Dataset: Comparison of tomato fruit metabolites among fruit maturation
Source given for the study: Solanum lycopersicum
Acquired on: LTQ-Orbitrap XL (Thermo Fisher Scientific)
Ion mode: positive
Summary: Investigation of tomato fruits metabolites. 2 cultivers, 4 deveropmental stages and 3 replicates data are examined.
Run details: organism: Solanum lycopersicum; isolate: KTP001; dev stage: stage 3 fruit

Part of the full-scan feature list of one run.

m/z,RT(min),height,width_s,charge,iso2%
173.030,98.18,9.8e4,74,-,-
131.930,98.18,5.6e4,23,-,-
577.896,98.18,3.8e4,18,-,-
327.134,98.18,3.4e4,15,-,-
247.943,98.21,8.8e4,40,-,-
239.995,98.21,6.2e4,40,-,-
280.118,98.21,4.5e4,53,-,-
199.975,98.21,4.3e4,29,-,-
128.071,98.21,3.4e4,15,-,-
147.031,98.24,8.0e4,38,-,-
110.060,98.24,7.8e4,74,-,-
249.939,98.24,6.6e4,41,-,-
111.968,98.24,4.3e4,39,-,-
578.310,98.24,3.7e4,26,-,-
275.938,98.26,3.6e4,40,-,-
199.294,98.29,5.5e4,9,-,-
150.014,98.35,8.0e4,74,-,-
130.008,98.38,1.8e5,73,-,-
327.135,98.41,6.6e4,9,-,-
578.057,98.41,4.0e4,18,-,-
178.009,98.41,3.6e4,19,-,-
199.029,98.44,7.2e4,66,-,-
578.179,98.44,5.6e4,12,-,-
195.085,98.44,3.3e4,31,-,-
578.103,98.47,3.8e4,19,-,-
578.124,98.50,3.6e4,18,-,-
578.034,98.53,3.6e4,18,-,-
171.035,98.56,4.7e4,57,-,-
150.020,98.56,3.4e4,49,-,-
199.303,98.61,6.1e4,21,-,-
578.232,98.61,5.2e4,14,-,-
235.176,98.61,3.2e4,9,-,-
577.877,98.64,6.8e4,11,-,-
577.926,98.64,3.3e4,20,-,-
178.086,98.67,6.2e4,74,-,-
327.102,98.67,5.8e4,15,-,-
199.305,98.71,6.8e4,18,-,-
327.096,98.77,5.8e4,24,-,-
577.823,98.77,4.6e4,18,-,-
235.174,98.77,4.4e4,20,-,-
148.019,98.77,3.8e4,59,-,-
176.013,98.80,8.2e4,86,-,-
577.991,98.80,3.6e4,15,-,-
577.902,98.83,3.6e4,11,-,-
578.015,98.86,4.5e4,15,-,-
578.048,98.86,3.3e4,11,-,-
215.013,98.95,4.1e4,29,-,-
577.865,98.98,3.4e4,29,-,-
327.091,99.07,4.2e4,15,-,-
577.764,99.07,3.6e4,11,-,-
577.812,99.10,3.7e4,22,-,-
577.735,99.16,3.7e4,11,-,-
132.004,99.23,2.6e5,9,-,-
327.100,99.26,5.4e4,20,-,-
577.923,99.26,3.7e4,18,-,-
235.184,99.29,7.0e4,11,-,-
577.960,99.29,3.8e4,11,-,-
578.190,99.32,3.2e4,26,-,-
578.126,99.38,4.6e4,9,-,-
163.133,99.44,2.3e5,70,-,-
578.017,99.47,3.5e4,26,-,-
577.829,99.69,4.0e4,11,-,-
577.994,99.75,3.7e4,28,-,-
577.748,99.84,3.4e4,11,-,-
